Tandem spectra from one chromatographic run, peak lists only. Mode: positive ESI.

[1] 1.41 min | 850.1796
x:623.133 int:32
x:622.037 int:28
x:364.059 int:22
x:264.104 int:26
x:233.150 int:34
x:230.158 int:118
x:229.155 int:999
x:228.122 int:113
x:204.093 int:27
x:134.067 int:28

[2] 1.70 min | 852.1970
x:622.041 int:108
x:529.196 int:61
x:240.110 int:48
x:237.032 int:54
x:232.172 int:150
x:231.169 int:999
x:230.152 int:146
x:229.154 int:586
x:186.076 int:87
x:86.097 int:196

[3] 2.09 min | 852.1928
x:622.034 int:470
x:528.198 int:77
x:232.171 int:168
x:232.076 int:73
x:231.170 int:999
x:229.149 int:120
x:204.083 int:125
x:186.075 int:149
x:145.050 int:82
x:132.102 int:97

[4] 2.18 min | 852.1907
x:623.037 int:44
x:622.035 int:428
x:232.168 int:166
x:231.170 int:999
x:230.153 int:37
x:229.153 int:101
x:215.142 int:49
x:204.085 int:40
x:185.166 int:93
x:86.098 int:38

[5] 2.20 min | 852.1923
x:623.037 int:31
x:622.031 int:290
x:233.151 int:56
x:232.174 int:126
x:231.169 int:999
x:229.153 int:176
x:213.155 int:38
x:204.090 int:30
x:185.166 int:105
x:118.085 int:29

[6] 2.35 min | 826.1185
x:623.032 int:129
x:622.029 int:999
x:206.102 int:22
x:205.096 int:236
x:189.071 int:65
x:188.070 int:509

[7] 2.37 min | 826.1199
x:623.034 int:144
x:622.030 int:999
x:206.098 int:31
x:205.096 int:212
x:189.073 int:96
x:188.070 int:506
x:146.059 int:32

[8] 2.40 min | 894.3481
x:894.351 int:999
x:459.105 int:72
x:370.110 int:75
x:366.133 int:106
x:266.101 int:73
x:229.065 int:74
x:187.110 int:66
x:186.063 int:97
x:139.057 int:67
x:138.060 int:77

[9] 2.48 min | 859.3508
x:705.348 int:248
x:704.346 int:535
x:532.259 int:174
x:528.196 int:125
x:501.263 int:131
x:366.138 int:434
x:325.112 int:144
x:204.086 int:999
x:173.092 int:242
x:163.060 int:450

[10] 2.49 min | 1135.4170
x:1077.406 int:130
x:658.221 int:135
x:657.232 int:421
x:454.149 int:129
x:367.141 int:131
x:366.139 int:693
x:293.101 int:315
x:292.102 int:999
x:274.090 int:915
x:204.085 int:426

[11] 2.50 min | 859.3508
x:705.351 int:120
x:704.350 int:482
x:690.253 int:94
x:528.193 int:110
x:366.143 int:374
x:325.114 int:186
x:274.140 int:111
x:204.087 int:999
x:173.092 int:175
x:163.061 int:369

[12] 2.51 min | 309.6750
x:266.182 int:302
x:264.207 int:685
x:221.162 int:367
x:187.110 int:193
x:175.117 int:201
x:147.112 int:294
x:137.108 int:999
x:136.078 int:178
x:120.081 int:859
x:84.082 int:232

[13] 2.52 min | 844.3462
x:705.349 int:138
x:704.345 int:471
x:528.196 int:168
x:366.139 int:400
x:295.097 int:153
x:205.089 int:160
x:204.088 int:999
x:173.095 int:133
x:163.061 int:280
x:138.053 int:127

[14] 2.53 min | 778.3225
x:705.345 int:112
x:704.350 int:484
x:532.262 int:149
x:366.141 int:290
x:274.141 int:113
x:205.088 int:135
x:204.087 int:999
x:173.092 int:211
x:168.065 int:146
x:163.060 int:334

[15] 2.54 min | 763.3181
x:761.427 int:390
x:760.424 int:873
x:705.353 int:335
x:704.351 int:999
x:535.248 int:509
x:454.723 int:424
x:454.220 int:939
x:366.141 int:394
x:204.088 int:952
x:163.061 int:520

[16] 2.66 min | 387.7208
x:345.211 int:999
x:248.161 int:418
x:215.137 int:383
x:188.105 int:366
x:187.107 int:760
x:185.127 int:339
x:173.126 int:408
x:157.132 int:454
x:147.112 int:401
x:129.104 int:318

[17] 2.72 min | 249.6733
x:195.111 int:126
x:185.102 int:126
x:176.120 int:114
x:175.119 int:999
x:158.094 int:249
x:140.082 int:151
x:116.071 int:291
x:112.088 int:116
x:110.072 int:130
x:86.097 int:492

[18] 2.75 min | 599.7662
x:562.284 int:126
x:465.195 int:105
x:366.130 int:376
x:348.118 int:518
x:338.135 int:102
x:235.141 int:186
x:203.066 int:106
x:175.072 int:125
x:137.081 int:94
x:136.075 int:999

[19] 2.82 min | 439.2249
x:396.150 int:284
x:356.143 int:293
x:354.170 int:260
x:267.108 int:391
x:227.102 int:248
x:215.138 int:999
x:199.107 int:242
x:171.114 int:258
x:143.117 int:523
x:110.071 int:510

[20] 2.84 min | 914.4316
x:914.435 int:999
x:687.289 int:149
x:686.285 int:502
x:670.266 int:143
x:669.260 int:360
x:652.236 int:189
x:599.253 int:197
x:582.227 int:214
x:565.204 int:117
x:229.154 int:127

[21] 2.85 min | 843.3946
x:843.394 int:999
x:616.253 int:155
x:615.250 int:488
x:598.220 int:459
x:581.197 int:298
x:528.216 int:276
x:511.191 int:236
x:400.155 int:219
x:243.114 int:130
x:229.156 int:399

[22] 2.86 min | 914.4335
x:914.436 int:999
x:687.291 int:221
x:686.288 int:730
x:670.270 int:227
x:669.257 int:552
x:652.240 int:260
x:599.245 int:303
x:582.229 int:308
x:565.201 int:196
x:229.154 int:211

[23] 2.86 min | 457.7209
x:316.186 int:71
x:295.103 int:94
x:243.107 int:100
x:230.154 int:130
x:229.154 int:999
x:226.081 int:68
x:203.102 int:87
x:186.086 int:115
x:157.096 int:94
x:141.065 int:91

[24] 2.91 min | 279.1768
x:254.160 int:450
x:195.113 int:999
x:194.132 int:258
x:183.150 int:305
x:167.120 int:284
x:147.112 int:357
x:130.088 int:265
x:112.086 int:196
x:110.075 int:224
x:84.083 int:198

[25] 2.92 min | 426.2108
x:343.167 int:418
x:244.165 int:999
x:237.127 int:524
x:217.083 int:741
x:215.140 int:328
x:213.124 int:817
x:181.060 int:287
x:177.056 int:428
x:147.113 int:241
x:129.103 int:343

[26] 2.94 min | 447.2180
x:332.158 int:238
x:279.133 int:185
x:251.139 int:999
x:201.121 int:270
x:192.099 int:195
x:185.094 int:186
x:169.097 int:525
x:141.103 int:307
x:136.074 int:229
x:129.104 int:337

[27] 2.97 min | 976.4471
x:976.453 int:999
x:683.352 int:103
x:682.352 int:136
x:457.282 int:99
x:399.108 int:89
x:343.195 int:89
x:341.171 int:85
x:326.166 int:90
x:314.143 int:116
x:204.084 int:216

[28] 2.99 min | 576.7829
x:574.326 int:177
x:461.230 int:216
x:444.211 int:200
x:333.170 int:206
x:249.126 int:330
x:221.126 int:772
x:204.131 int:213
x:186.090 int:244
x:176.106 int:576
x:120.081 int:999

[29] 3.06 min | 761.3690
x:761.368 int:999
x:587.266 int:340
x:549.211 int:302
x:531.208 int:282
x:434.189 int:491
x:375.113 int:359
x:328.186 int:370
x:213.159 int:411
x:203.065 int:237
x:185.164 int:432

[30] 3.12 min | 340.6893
x:240.118 int:128
x:239.114 int:999
x:229.151 int:187
x:222.088 int:103
x:195.087 int:305
x:136.077 int:143
x:129.105 int:134
x:120.081 int:145
x:110.070 int:336
x:84.082 int:106

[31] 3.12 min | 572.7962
x:415.256 int:646
x:316.189 int:341
x:311.159 int:237
x:296.201 int:578
x:215.139 int:999
x:201.122 int:685
x:187.142 int:452
x:183.113 int:396
x:175.120 int:412
x:173.128 int:722

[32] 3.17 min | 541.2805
x:480.171 int:67
x:366.126 int:34
x:278.114 int:47
x:275.171 int:67
x:258.143 int:62
x:215.139 int:234
x:188.146 int:125
x:187.143 int:999
x:136.077 int:65
x:101.071 int:32

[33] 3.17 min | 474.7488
x:216.097 int:999
x:215.141 int:469
x:212.103 int:561
x:201.122 int:350
x:198.085 int:364
x:197.128 int:389
x:188.103 int:826
x:185.093 int:326
x:175.117 int:746
x:143.080 int:469

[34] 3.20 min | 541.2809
x:314.171 int:108
x:310.175 int:344
x:258.138 int:97
x:215.139 int:299
x:213.123 int:184
x:201.124 int:97
x:188.143 int:124
x:187.144 int:999
x:136.079 int:142
x:129.103 int:160

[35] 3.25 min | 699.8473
x:699.848 int:181
x:697.250 int:71
x:543.248 int:61
x:357.245 int:48
x:230.157 int:172
x:229.153 int:999
x:215.145 int:48
x:213.121 int:69
x:201.098 int:41
x:129.104 int:173

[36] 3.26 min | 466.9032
x:253.097 int:75
x:230.159 int:128
x:229.156 int:999
x:217.083 int:82
x:189.088 int:137
x:161.093 int:236
x:129.104 int:341
x:116.072 int:123
x:110.073 int:147
x:84.081 int:63

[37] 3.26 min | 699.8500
x:699.858 int:300
x:357.250 int:55
x:315.162 int:30
x:230.157 int:130
x:229.155 int:999
x:215.142 int:39
x:201.124 int:32
x:187.108 int:31
x:129.105 int:121
x:116.067 int:34

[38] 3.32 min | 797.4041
x:599.340 int:193
x:584.279 int:315
x:583.271 int:999
x:555.280 int:152
x:486.253 int:144
x:484.202 int:302
x:397.208 int:203
x:268.163 int:284
x:215.138 int:430
x:203.102 int:137

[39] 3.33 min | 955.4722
x:955.475 int:536
x:743.351 int:105
x:742.347 int:373
x:741.343 int:999
x:713.347 int:79
x:642.273 int:92
x:482.298 int:256
x:474.182 int:152
x:268.165 int:92
x:215.139 int:105

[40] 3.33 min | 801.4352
x:600.340 int:282
x:599.338 int:999
x:581.326 int:274
x:528.302 int:522
x:486.254 int:537
x:468.243 int:277
x:415.216 int:738
x:397.207 int:424
x:286.175 int:223
x:203.102 int:475

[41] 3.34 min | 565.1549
x:433.088 int:343
x:409.094 int:551
x:391.083 int:406
x:379.081 int:999
x:349.069 int:398
x:337.068 int:482
x:325.071 int:550
x:307.060 int:361
x:136.075 int:478
x:120.083 int:330

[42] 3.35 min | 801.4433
x:599.348 int:974
x:581.339 int:297
x:528.309 int:653
x:486.261 int:703
x:468.253 int:330
x:415.223 int:999
x:397.213 int:706
x:357.218 int:352
x:286.178 int:296
x:203.104 int:783

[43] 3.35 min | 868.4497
x:868.451 int:258
x:656.319 int:74
x:655.321 int:367
x:654.316 int:999
x:626.328 int:94
x:555.247 int:133
x:482.301 int:200
x:387.153 int:76
x:268.166 int:179
x:215.139 int:144

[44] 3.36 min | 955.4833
x:955.491 int:378
x:743.357 int:67
x:742.354 int:402
x:741.353 int:999
x:642.280 int:145
x:482.304 int:290
x:475.193 int:82
x:474.188 int:124
x:268.169 int:95
x:215.141 int:158

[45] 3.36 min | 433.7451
x:390.214 int:205
x:227.104 int:216
x:215.142 int:999
x:201.125 int:402
x:201.089 int:262
x:199.109 int:205
x:173.132 int:367
x:169.098 int:333
x:136.077 int:223
x:86.098 int:242

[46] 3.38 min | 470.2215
x:309.201 int:122
x:308.200 int:303
x:291.172 int:367
x:221.102 int:215
x:220.097 int:999
x:175.120 int:109
x:163.041 int:717
x:136.078 int:317
x:129.104 int:111
x:120.082 int:156

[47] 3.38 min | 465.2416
x:277.157 int:519
x:251.106 int:373
x:249.163 int:818
x:229.158 int:193
x:207.112 int:182
x:189.125 int:269
x:137.082 int:246
x:136.077 int:999
x:129.105 int:210
x:120.080 int:163

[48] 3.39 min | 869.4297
x:655.318 int:360
x:654.318 int:999
x:626.325 int:140
x:555.250 int:159
x:482.303 int:170
x:387.158 int:132
x:339.208 int:103
x:268.165 int:235
x:245.191 int:127
x:215.139 int:262

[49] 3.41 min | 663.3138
x:663.323 int:313
x:660.355 int:229
x:629.345 int:266
x:628.342 int:999
x:499.195 int:266
x:383.229 int:270
x:361.180 int:333
x:303.128 int:278
x:219.079 int:259
x:202.081 int:233

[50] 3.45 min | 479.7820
x:447.256 int:158
x:333.214 int:160
x:328.186 int:107
x:300.155 int:147
x:213.159 int:355
x:187.071 int:92
x:186.169 int:112
x:185.164 int:999
x:147.112 int:96
x:86.098 int:104

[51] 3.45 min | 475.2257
x:292.130 int:96
x:265.117 int:253
x:253.130 int:599
x:246.091 int:92
x:235.119 int:222
x:221.092 int:104
x:156.076 int:270
x:137.080 int:125
x:136.076 int:999
x:110.073 int:110

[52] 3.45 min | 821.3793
x:821.379 int:999
x:804.356 int:255
x:716.332 int:319
x:699.313 int:357
x:698.326 int:310
x:603.255 int:412
x:586.230 int:216
x:502.205 int:401
x:273.117 int:259
x:159.089 int:557

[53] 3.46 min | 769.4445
x:543.291 int:186
x:430.185 int:168
x:413.241 int:698
x:413.204 int:274
x:339.204 int:225
x:240.132 int:288
x:229.152 int:496
x:211.144 int:163
x:204.107 int:165
x:203.101 int:999

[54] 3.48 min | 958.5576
x:958.558 int:999
x:956.519 int:24
x:956.461 int:20
x:656.377 int:22
x:631.378 int:41
x:512.314 int:23
x:447.249 int:36
x:399.227 int:39
x:263.134 int:20
x:215.135 int:29

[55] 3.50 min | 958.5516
x:958.548 int:999
x:638.353 int:76
x:516.253 int:66
x:447.254 int:99
x:430.135 int:90
x:333.217 int:66
x:310.169 int:66
x:244.121 int:77
x:219.128 int:66
x:215.136 int:78

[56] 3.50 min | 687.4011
x:539.302 int:259
x:538.302 int:261
x:422.201 int:425
x:353.187 int:310
x:297.157 int:275
x:242.148 int:346
x:214.153 int:999
x:214.122 int:274
x:213.128 int:247
x:187.110 int:235

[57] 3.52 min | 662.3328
x:660.397 int:98
x:660.275 int:80
x:452.222 int:92
x:230.162 int:125
x:229.157 int:999
x:228.135 int:91
x:213.126 int:71
x:207.070 int:96
x:200.139 int:99
x:129.102 int:78

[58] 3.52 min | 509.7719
x:470.267 int:282
x:381.161 int:196
x:336.122 int:393
x:244.166 int:459
x:229.156 int:761
x:227.113 int:185
x:221.092 int:238
x:193.099 int:999
x:185.167 int:400
x:136.076 int:934

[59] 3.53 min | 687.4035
x:459.216 int:146
x:330.198 int:144
x:243.126 int:161
x:242.148 int:217
x:229.154 int:999
x:229.127 int:418
x:217.117 int:187
x:214.130 int:242
x:213.123 int:755
x:201.122 int:181

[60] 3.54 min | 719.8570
x:719.862 int:653
x:648.307 int:200
x:629.318 int:293
x:628.345 int:999
x:499.254 int:145
x:416.215 int:193
x:398.201 int:162
x:361.183 int:296
x:201.122 int:334
x:173.127 int:147

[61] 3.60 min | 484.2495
x:484.244 int:499
x:322.210 int:999
x:308.195 int:297
x:305.181 int:182
x:234.110 int:599
x:229.151 int:488
x:220.094 int:210
x:187.106 int:203
x:177.054 int:579
x:163.038 int:275

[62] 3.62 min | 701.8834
x:701.881 int:196
x:690.390 int:167
x:527.318 int:203
x:499.248 int:198
x:414.238 int:261
x:327.205 int:210
x:215.141 int:999
x:213.160 int:573
x:213.127 int:140
x:185.162 int:387

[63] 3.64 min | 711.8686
x:711.879 int:37
x:415.215 int:21
x:328.227 int:21
x:328.190 int:37
x:230.159 int:101
x:229.155 int:999
x:213.159 int:92
x:185.165 int:137

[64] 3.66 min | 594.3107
x:531.311 int:263
x:500.275 int:548
x:356.150 int:295
x:263.137 int:300
x:229.152 int:206
x:227.104 int:391
x:215.138 int:296
x:189.088 int:999
x:161.091 int:697
x:129.099 int:297

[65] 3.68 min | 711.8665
x:352.116 int:134
x:263.150 int:116
x:230.164 int:121
x:229.150 int:999
x:228.129 int:119
x:213.156 int:149
x:213.121 int:158
x:208.070 int:249
x:190.057 int:117
x:185.164 int:251

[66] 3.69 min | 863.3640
x:817.388 int:255
x:760.357 int:260
x:579.211 int:286
x:522.211 int:735
x:494.219 int:378
x:420.229 int:450
x:359.141 int:999
x:302.119 int:589
x:274.120 int:755
x:234.145 int:814

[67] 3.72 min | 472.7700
x:429.267 int:195
x:428.263 int:999
x:259.176 int:177
x:243.134 int:174
x:242.151 int:501
x:232.141 int:188
x:215.139 int:171
x:175.119 int:141
x:143.120 int:133
x:86.098 int:166

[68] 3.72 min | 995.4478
x:995.455 int:999
x:794.359 int:129
x:793.361 int:281
x:679.333 int:82
x:678.326 int:132
x:439.246 int:111
x:438.234 int:117
x:417.212 int:135
x:263.139 int:102
x:229.156 int:378

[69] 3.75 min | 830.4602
x:830.457 int:481
x:512.304 int:456
x:399.223 int:999
x:350.172 int:298
x:328.184 int:297
x:319.164 int:234
x:300.154 int:426
x:229.155 int:417
x:213.157 int:318
x:177.054 int:247

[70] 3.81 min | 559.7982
x:445.272 int:400
x:357.139 int:307
x:274.103 int:426
x:258.143 int:432
x:225.196 int:300
x:217.084 int:330
x:215.140 int:390
x:187.144 int:346
x:159.076 int:999
x:131.083 int:998

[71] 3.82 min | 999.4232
x:999.427 int:408
x:817.391 int:297
x:793.319 int:639
x:630.254 int:682
x:573.232 int:679
x:420.226 int:832
x:387.149 int:764
x:274.105 int:279
x:234.147 int:999
x:147.113 int:332

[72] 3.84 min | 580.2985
x:557.295 int:567
x:442.200 int:427
x:403.181 int:442
x:385.174 int:639
x:355.161 int:999
x:298.141 int:824
x:227.102 int:514
x:203.137 int:665
x:203.068 int:563
x:86.096 int:399

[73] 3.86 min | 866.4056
x:866.404 int:999
x:864.430 int:137
x:491.252 int:143
x:433.178 int:175
x:334.207 int:155
x:333.194 int:254
x:207.064 int:191
x:190.052 int:142
x:187.107 int:185
x:120.080 int:158

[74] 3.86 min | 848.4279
x:848.434 int:151
x:846.469 int:182
x:543.291 int:364
x:542.285 int:999
x:515.278 int:167
x:514.286 int:154
x:443.218 int:415
x:429.199 int:188
x:328.184 int:139
x:174.053 int:151

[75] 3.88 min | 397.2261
x:251.152 int:433
x:233.166 int:318
x:226.117 int:569
x:173.128 int:937
x:147.115 int:347
x:136.077 int:287
x:129.106 int:332
x:120.083 int:427
x:110.072 int:999
x:86.099 int:370

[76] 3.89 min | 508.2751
x:277.121 int:704
x:249.122 int:999
x:231.171 int:404
x:231.112 int:345
x:229.154 int:930
x:213.123 int:452
x:199.183 int:252
x:187.107 int:267
x:136.077 int:320
x:120.082 int:373

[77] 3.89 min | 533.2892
x:273.147 int:270
x:263.138 int:999
x:253.155 int:562
x:245.149 int:276
x:243.171 int:307
x:225.161 int:445
x:191.121 int:454
x:177.055 int:371
x:120.083 int:515
x:116.071 int:510

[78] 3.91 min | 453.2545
x:340.183 int:90
x:328.151 int:85
x:259.112 int:79
x:253.121 int:110
x:229.155 int:121
x:227.103 int:198
x:199.106 int:224
x:185.166 int:125
x:136.076 int:999
x:120.082 int:175

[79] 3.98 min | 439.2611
x:327.200 int:144
x:256.092 int:135
x:235.108 int:176
x:228.135 int:168
x:213.160 int:217
x:207.111 int:999
x:200.136 int:147
x:162.092 int:145
x:129.103 int:127
x:120.083 int:560

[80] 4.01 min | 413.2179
x:273.116 int:126
x:217.093 int:128
x:187.109 int:140
x:175.118 int:233
x:173.124 int:121
x:165.103 int:178
x:159.095 int:162
x:120.083 int:999
x:110.071 int:289
x:86.098 int:227

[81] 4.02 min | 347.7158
x:344.175 int:243
x:252.155 int:229
x:251.151 int:999
x:223.157 int:806
x:178.132 int:392
x:159.093 int:214
x:132.101 int:211
x:120.082 int:297
x:110.072 int:687
x:86.097 int:330

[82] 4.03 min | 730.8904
x:729.390 int:103
x:553.271 int:47
x:469.287 int:77
x:468.279 int:198
x:359.169 int:64
x:263.141 int:44
x:260.161 int:42
x:230.155 int:165
x:229.153 int:999
x:207.063 int:111

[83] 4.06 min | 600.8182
x:470.225 int:587
x:323.157 int:993
x:295.167 int:451
x:263.138 int:999
x:215.136 int:441
x:187.143 int:462
x:171.113 int:567
x:143.118 int:452
x:120.083 int:575
x:116.070 int:331

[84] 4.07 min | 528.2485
x:251.117 int:94
x:215.135 int:74
x:213.118 int:66
x:213.085 int:72
x:201.123 int:62
x:188.114 int:80
x:187.106 int:999
x:177.053 int:72
x:136.075 int:151
x:120.081 int:137

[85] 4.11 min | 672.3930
x:541.302 int:293
x:428.215 int:999
x:400.220 int:461
x:357.177 int:695
x:329.183 int:618
x:315.134 int:323
x:311.171 int:299
x:244.091 int:719
x:242.150 int:290
x:185.128 int:445

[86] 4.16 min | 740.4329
x:726.409 int:417
x:641.359 int:999
x:524.280 int:322
x:453.241 int:473
x:317.181 int:784
x:299.171 int:515
x:242.149 int:282
x:212.101 int:439
x:189.122 int:469
x:86.098 int:318

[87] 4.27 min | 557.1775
x:554.244 int:77
x:536.237 int:76
x:222.074 int:101
x:192.064 int:117
x:190.050 int:117
x:174.055 int:288
x:162.055 int:182
x:147.064 int:126
x:146.061 int:999
x:136.078 int:87

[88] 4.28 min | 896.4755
x:896.465 int:158
x:654.346 int:178
x:492.293 int:264
x:491.287 int:999
x:462.259 int:158
x:360.194 int:354
x:261.128 int:514
x:243.133 int:128
x:233.127 int:228
x:231.170 int:162

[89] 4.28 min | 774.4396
x:774.439 int:184
x:547.286 int:212
x:546.295 int:493
x:518.289 int:239
x:480.278 int:368
x:462.267 int:301
x:433.227 int:250
x:230.153 int:184
x:229.155 int:999
x:116.071 int:167

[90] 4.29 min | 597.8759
x:481.289 int:157
x:480.279 int:225
x:464.266 int:138
x:463.267 int:348
x:462.265 int:999
x:337.247 int:262
x:281.112 int:149
x:133.088 int:164
x:126.025 int:149
x:120.081 int:220

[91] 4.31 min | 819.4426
x:518.227 int:114
x:480.280 int:114
x:462.262 int:111
x:412.203 int:173
x:411.192 int:999
x:325.114 int:103
x:265.156 int:112
x:244.166 int:107
x:244.121 int:96
x:217.117 int:180

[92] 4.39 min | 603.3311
x:342.199 int:272
x:263.136 int:320
x:244.164 int:433
x:229.155 int:234
x:227.173 int:513
x:199.180 int:999
x:159.092 int:295
x:147.114 int:161
x:136.076 int:199
x:116.073 int:142

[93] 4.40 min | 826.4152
x:826.417 int:284
x:598.269 int:180
x:541.247 int:189
x:442.177 int:540
x:385.244 int:286
x:312.141 int:185
x:311.140 int:792
x:286.175 int:561
x:283.147 int:263
x:229.155 int:999

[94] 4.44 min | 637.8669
x:426.313 int:91
x:425.311 int:200
x:397.313 int:93
x:327.246 int:92
x:326.242 int:615
x:228.175 int:196
x:227.174 int:999
x:213.159 int:81
x:199.179 int:506
x:199.144 int:187

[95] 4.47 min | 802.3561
x:799.438 int:59
x:748.403 int:71
x:337.110 int:53
x:230.155 int:127
x:229.154 int:999
x:229.112 int:60
x:207.063 int:105
x:203.102 int:109
x:201.122 int:56
x:132.101 int:53

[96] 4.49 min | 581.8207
x:327.199 int:282
x:283.141 int:125
x:262.105 int:119
x:259.106 int:140
x:234.123 int:140
x:213.158 int:575
x:185.163 int:999
x:175.116 int:255
x:120.082 int:122
x:86.097 int:125

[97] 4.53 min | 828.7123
x:462.266 int:60
x:392.214 int:49
x:387.147 int:113
x:274.100 int:114
x:272.122 int:104
x:254.113 int:59
x:230.157 int:121
x:229.154 int:999
x:203.101 int:189
x:136.077 int:51

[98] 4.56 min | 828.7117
x:573.229 int:46
x:462.267 int:58
x:387.150 int:151
x:274.101 int:97
x:272.120 int:79
x:254.110 int:48
x:230.156 int:117
x:229.153 int:999
x:203.100 int:60
x:201.084 int:50

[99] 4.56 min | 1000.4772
x:516.296 int:175
x:499.292 int:169
x:498.288 int:408
x:481.282 int:160
x:480.278 int:474
x:463.266 int:316
x:462.267 int:682
x:392.218 int:136
x:337.252 int:113
x:229.153 int:999

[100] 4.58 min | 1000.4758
x:517.305 int:145
x:516.306 int:239
x:498.293 int:332
x:489.308 int:646
x:480.281 int:518
x:463.272 int:312
x:462.262 int:999
x:392.213 int:266
x:337.254 int:125
x:229.155 int:683

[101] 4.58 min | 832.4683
x:673.395 int:145
x:462.265 int:228
x:387.148 int:126
x:364.188 int:214
x:310.209 int:167
x:274.101 int:119
x:272.122 int:160
x:251.101 int:301
x:230.158 int:165
x:229.152 int:999

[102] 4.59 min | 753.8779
x:750.422 int:101
x:623.328 int:77
x:462.273 int:102
x:457.270 int:114
x:334.174 int:122
x:302.091 int:129
x:268.080 int:75
x:218.120 int:182
x:217.118 int:999
x:136.077 int:126

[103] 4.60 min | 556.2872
x:380.142 int:93
x:263.136 int:71
x:260.195 int:196
x:260.144 int:79
x:229.117 int:222
x:217.083 int:75
x:202.126 int:90
x:201.122 int:999
x:136.076 int:93
x:129.102 int:138

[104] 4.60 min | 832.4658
x:674.383 int:276
x:673.388 int:469
x:650.872 int:244
x:560.311 int:224
x:462.261 int:189
x:364.183 int:999
x:252.103 int:181
x:251.103 int:878
x:229.155 int:543
x:197.126 int:183

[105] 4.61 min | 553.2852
x:391.234 int:73
x:380.141 int:107
x:260.195 int:175
x:260.141 int:107
x:234.124 int:98
x:229.118 int:193
x:201.122 int:999
x:136.075 int:124
x:129.103 int:150
x:120.083 int:98

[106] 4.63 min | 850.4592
x:616.233 int:155
x:615.234 int:221
x:586.226 int:104
x:585.218 int:223
x:439.178 int:126
x:327.233 int:87
x:326.230 int:303
x:308.220 int:104
x:216.141 int:203
x:215.136 int:999

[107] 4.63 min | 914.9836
x:914.986 int:60
x:461.290 int:63
x:460.287 int:203
x:458.270 int:58
x:442.271 int:86
x:327.231 int:259
x:326.230 int:999
x:309.222 int:74
x:308.221 int:243
x:187.104 int:130

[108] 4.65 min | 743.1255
x:629.343 int:471
x:628.338 int:999
x:531.297 int:139
x:326.230 int:217
x:314.673 int:244
x:308.216 int:91
x:229.148 int:105
x:203.100 int:134
x:136.074 int:625
x:104.054 int:137

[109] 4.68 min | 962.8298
x:960.534 int:231
x:839.501 int:82
x:726.416 int:62
x:357.246 int:66
x:316.149 int:62
x:244.165 int:166
x:216.139 int:119
x:215.137 int:999
x:207.065 int:116
x:204.089 int:59

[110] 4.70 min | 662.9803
x:572.213 int:138
x:294.181 int:108
x:263.136 int:117
x:231.112 int:125
x:230.112 int:999
x:202.110 int:112
x:199.109 int:110
x:195.076 int:322
x:186.088 int:115
x:119.081 int:612

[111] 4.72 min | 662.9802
x:572.219 int:85
x:261.157 int:72
x:233.163 int:95
x:231.117 int:80
x:230.113 int:999
x:202.116 int:150
x:195.073 int:243
x:171.115 int:129
x:119.082 int:263
x:86.098 int:78

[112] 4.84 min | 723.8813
x:714.460 int:94
x:462.268 int:88
x:408.227 int:109
x:229.156 int:112
x:218.118 int:171
x:217.116 int:999
x:187.099 int:86
x:136.075 int:149
x:120.077 int:78
x:86.098 int:127

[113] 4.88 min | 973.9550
x:973.966 int:320
x:907.904 int:211
x:377.225 int:264
x:376.226 int:999
x:358.215 int:144
x:246.191 int:170
x:245.184 int:692
x:245.133 int:303
x:213.122 int:160
x:86.099 int:183

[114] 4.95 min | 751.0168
x:479.200 int:214
x:451.214 int:227
x:359.183 int:134
x:317.153 int:124
x:316.143 int:727
x:251.094 int:118
x:202.123 int:126
x:201.117 int:524
x:173.126 int:999
x:136.074 int:153

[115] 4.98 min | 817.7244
x:665.298 int:133
x:637.297 int:130
x:479.213 int:520
x:451.206 int:209
x:317.144 int:127
x:316.145 int:999
x:229.152 int:162
x:202.118 int:175
x:201.120 int:845
x:173.126 int:667

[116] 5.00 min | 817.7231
x:665.289 int:160
x:637.293 int:117
x:480.210 int:121
x:479.206 int:438
x:451.212 int:208
x:317.151 int:157
x:316.147 int:999
x:251.102 int:122
x:201.121 int:755
x:173.126 int:852

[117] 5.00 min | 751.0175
x:679.339 int:183
x:480.218 int:118
x:479.209 int:223
x:451.214 int:284
x:317.152 int:164
x:316.148 int:983
x:251.102 int:146
x:201.121 int:788
x:173.127 int:999
x:159.090 int:164

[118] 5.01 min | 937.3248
x:826.898 int:81
x:476.170 int:277
x:475.171 int:999
x:299.138 int:167
x:263.131 int:136
x:226.120 int:86
x:215.134 int:105
x:207.056 int:102
x:177.055 int:105
x:173.128 int:209

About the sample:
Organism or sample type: Mus musculus
MS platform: maXis
Study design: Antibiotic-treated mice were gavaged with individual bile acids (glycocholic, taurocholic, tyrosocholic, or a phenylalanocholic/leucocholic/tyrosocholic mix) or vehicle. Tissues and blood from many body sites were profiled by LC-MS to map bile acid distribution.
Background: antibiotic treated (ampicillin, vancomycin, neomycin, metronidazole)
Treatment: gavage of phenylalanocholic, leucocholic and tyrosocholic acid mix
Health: healthy
Material: caecum
Method: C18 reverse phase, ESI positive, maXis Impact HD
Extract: methanol-water (7:3)
Dataset: Antibiotic Mice All Tissue
Tags: Antibiotics, Bile Acids, Mice tissue
